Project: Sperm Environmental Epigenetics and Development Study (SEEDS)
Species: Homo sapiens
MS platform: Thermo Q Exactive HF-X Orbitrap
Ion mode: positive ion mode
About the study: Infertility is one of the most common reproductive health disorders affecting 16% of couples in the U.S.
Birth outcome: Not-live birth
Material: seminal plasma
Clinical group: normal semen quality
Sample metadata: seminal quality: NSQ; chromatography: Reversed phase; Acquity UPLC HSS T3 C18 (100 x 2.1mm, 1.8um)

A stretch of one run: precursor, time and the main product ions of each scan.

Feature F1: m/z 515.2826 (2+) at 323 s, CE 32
72.081 <80>; 84.044 <63>; 84.081 <44>; 86.096 <100>; 101.071 <27>; 102.056 <32>; 110.072 <81>; 129.103 <50>; 130.051 <14>; 136.075 <13>; 185.165 <31>; 187.146 <11>; 203.100 <12>; 213.160 <12>; 302.786 <17>; 493.283 <18>; 543.521 <13>; 568.020 <14>; 615.618 <14>; 724.341 <14>

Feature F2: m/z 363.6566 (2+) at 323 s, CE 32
70.065 <100>; 72.081 <37>; 78.516 <22>; 84.045 <42>; 84.081 <57>; 86.097 <53>; 95.344 <18>; 96.082 <20>; 110.072 <88>; 129.102 <67>; 130.066 <61>; 159.093 <34>; 187.090 <31>; 216.133 <23>; 235.120 <33>; 345.176 <24>; 359.668 <43>; 363.658 <63>; 428.963 <28>

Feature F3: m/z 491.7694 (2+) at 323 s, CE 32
70.065 <51>; 72.081 <98>; 74.060 <21>; 84.044 <69>; 84.081 <46>; 86.097 <100>; 101.071 <23>; 102.055 <33>; 110.071 <87>; 116.070 <19>; 129.066 <12>; 129.102 <53>; 130.050 <19>; 140.070 <12>; 147.077 <16>; 156.076 <29>; 161.092 <15>; 171.149 <10>; 173.128 <15>; 185.165 <28>; 187.144 <9>; 195.080 <8>; 197.129 <11>; 213.095 <15>; 213.160 <12>; 226.118 <11>; 241.083 <9>; 242.148 <9>; 404.199 <10>; 504.246 <16>; 509.257 <9>; 534.276 <11>; 590.056 <9>; 643.311 <8>; 646.314 <8>; 678.665 <9>

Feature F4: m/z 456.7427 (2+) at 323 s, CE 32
84.081 <8>; 86.097 <34>; 87.055 <6>; 88.039 <9>; 110.071 <48>; 120.065 <3>; 129.102 <14>; 138.092 <3>; 141.103 <8>; 156.102 <7>; 158.093 <4>; 183.112 <8>; 184.097 <3>; 186.088 <3>; 201.124 <100>; 202.127 <9>; 229.118 <15>; 248.159 <11>; 251.150 <6>; 266.160 <14>; 322.187 <3>; 342.193 <4>; 342.693 <4>; 343.165 <4>; 385.219 <8>; 398.740 <4>; 399.235 <3>; 436.227 <4>; 447.244 <7>; 447.743 <5>; 456.749 <24>; 498.305 <4>; 564.325 <3>; 569.340 <5>; 683.385 <9>; 684.374 <7>

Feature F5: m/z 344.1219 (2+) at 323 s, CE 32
70.029 <83>; 74.024 <32>; 88.039 <19>; 110.071 <100>; 130.066 <66>; 132.081 <9>; 146.060 <12>; 156.077 <5>; 158.084 <6>; 159.092 <79>; 160.095 <6>; 170.060 <9>; 181.109 <5>; 185.056 <9>; 188.071 <64>; 205.097 <11>; 206.090 <13>; 225.099 <17>; 235.082 <11>; 236.067 <13>; 253.093 <82>; 254.095 <7>; 263.606 <17>; 271.103 <9>; 312.115 <10>; 312.609 <8>; 321.118 <35>; 321.620 <9>; 335.114 <6>; 340.124 <6>; 344.118 <33>; 350.112 <10>; 368.120 <33>; 483.148 <18>; 501.157 <6>; 572.211 <20>

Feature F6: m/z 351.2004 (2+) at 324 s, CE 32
55.054 <3>; 70.066 <7>; 72.081 <53>; 87.055 <7>; 88.040 <12>; 98.023 <3>; 110.071 <7>; 116.070 <5>; 127.086 <13>; 141.102 <21>; 142.098 <7>; 152.071 <6>; 158.093 <9>; 169.097 <18>; 175.119 <32>; 186.086 <4>; 186.124 <85>; 187.107 <7>; 214.119 <18>; 215.103 <5>; 218.872 <4>; 244.646 <3>; 251.140 <8>; 257.159 <7>; 274.187 <100>; 275.190 <10>; 299.169 <4>; 313.175 <4>; 322.911 <4>; 334.174 <20>; 334.674 <6>; 336.930 <3>; 389.212 <20>; 488.282 <32>; 489.292 <7>; 597.328 <3>

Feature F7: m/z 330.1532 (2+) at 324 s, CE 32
56.050 <18>; 72.081 <65>; 74.060 <86>; 84.044 <48>; 84.081 <45>; 86.096 <38>; 90.055 <77>; 101.071 <8>; 129.102 <100>; 140.072 <14>; 168.067 <11>; 183.150 <8>; 185.093 <12>; 189.125 <14>; 197.165 <8>; 203.102 <45>; 213.088 <8>; 222.123 <7>; 231.099 <15>; 240.135 <22>; 242.188 <7>; 258.147 <11>; 263.174 <16>; 270.181 <9>; 272.178 <83>; 313.261 <14>; 321.693 <10>; 341.262 <9>; 353.218 <11>; 371.230 <17>; 430.301 <29>; 442.307 <11>; 454.266 <15>; 472.273 <19>; 559.339 <11>; 571.346 <15>

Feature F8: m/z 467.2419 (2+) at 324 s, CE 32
68.324 <8>; 69.847 <8>; 70.066 <21>; 72.081 <51>; 84.045 <24>; 84.081 <51>; 86.096 <80>; 87.056 <8>; 101.071 <12>; 102.056 <8>; 105.066 <21>; 110.071 <62>; 115.087 <19>; 129.102 <81>; 136.076 <30>; 141.103 <17>; 147.077 <28>; 147.695 <10>; 181.062 <9>; 186.125 <36>; 201.123 <45>; 216.098 <15>; 229.121 <20>; 251.105 <13>; 333.812 <9>; 364.194 <11>; 407.712 <29>; 408.208 <17>; 448.344 <9>; 457.206 <10>; 458.246 <16>; 467.241 <100>; 586.294 <9>; 598.316 <10>

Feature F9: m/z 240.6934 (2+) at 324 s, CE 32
58.066 <11>; 72.081 <22>; 81.070 <30>; 84.081 <18>; 86.096 <8>; 99.081 <12>; 100.076 <9>; 112.112 <20>; 116.306 <7>; 129.103 <14>; 129.138 <12>; 158.127 <10>; 165.134 <12>; 167.130 <13>; 174.139 <13>; 181.917 <18>; 210.990 <15>; 211.030 <14>; 214.169 <52>; 214.673 <16>; 222.682 <33>; 223.175 <100>; 223.676 <29>; 226.045 <25>; 227.021 <59>; 229.001 <50>; 231.688 <32>; 232.188 <13>; 243.021 <29>; 259.049 <14>; 329.288 <8>; 329.625 <7>; 364.299 <11>; 423.325 <8>

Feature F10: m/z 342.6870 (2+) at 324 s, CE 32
70.029 <40>; 74.060 <18>; 84.081 <33>; 86.096 <58>; 87.055 <19>; 88.039 <31>; 107.644 <9>; 110.072 <100>; 112.112 <10>; 120.065 <17>; 129.102 <36>; 141.067 <12>; 157.132 <14>; 158.093 <31>; 159.076 <58>; 166.059 <13>; 167.068 <19>; 187.071 <14>; 201.122 <22>; 227.078 <14>; 229.116 <11>; 234.123 <13>; 248.159 <30>; 251.150 <32>; 264.159 <9>; 266.160 <31>; 285.172 <16>; 290.165 <17>; 292.168 <11>; 302.772 <9>; 325.177 <12>; 333.681 <23>; 334.174 <11>; 342.685 <65>; 385.216 <22>; 498.304 <17>

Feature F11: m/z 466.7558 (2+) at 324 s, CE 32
70.065 <17>; 72.081 <73>; 74.533 <10>; 84.044 <25>; 84.081 <41>; 86.097 <54>; 88.039 <27>; 101.071 <12>; 105.065 <17>; 110.071 <62>; 115.087 <50>; 127.087 <20>; 129.102 <52>; 136.076 <29>; 141.103 <35>; 142.866 <11>; 147.077 <19>; 169.098 <23>; 186.123 <100>; 201.123 <38>; 214.117 <34>; 214.158 <23>; 229.120 <30>; 253.244 <14>; 407.709 <26>; 458.238 <24>; 490.258 <18>; 718.352 <11>; 775.792 <12>

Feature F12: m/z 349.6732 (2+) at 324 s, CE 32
53.016 <21>; 58.661 <23>; 84.081 <36>; 86.096 <100>; 110.071 <55>; 129.101 <30>; 132.988 <22>; 168.551 <32>; 203.102 <26>; 219.014 <31>; 248.081 <46>; 261.059 <57>; 261.583 <37>; 261.643 <33>; 262.077 <28>; 270.590 <73>; 270.650 <38>; 292.138 <39>; 327.130 <100>; 327.665 <50>; 576.744 <29>
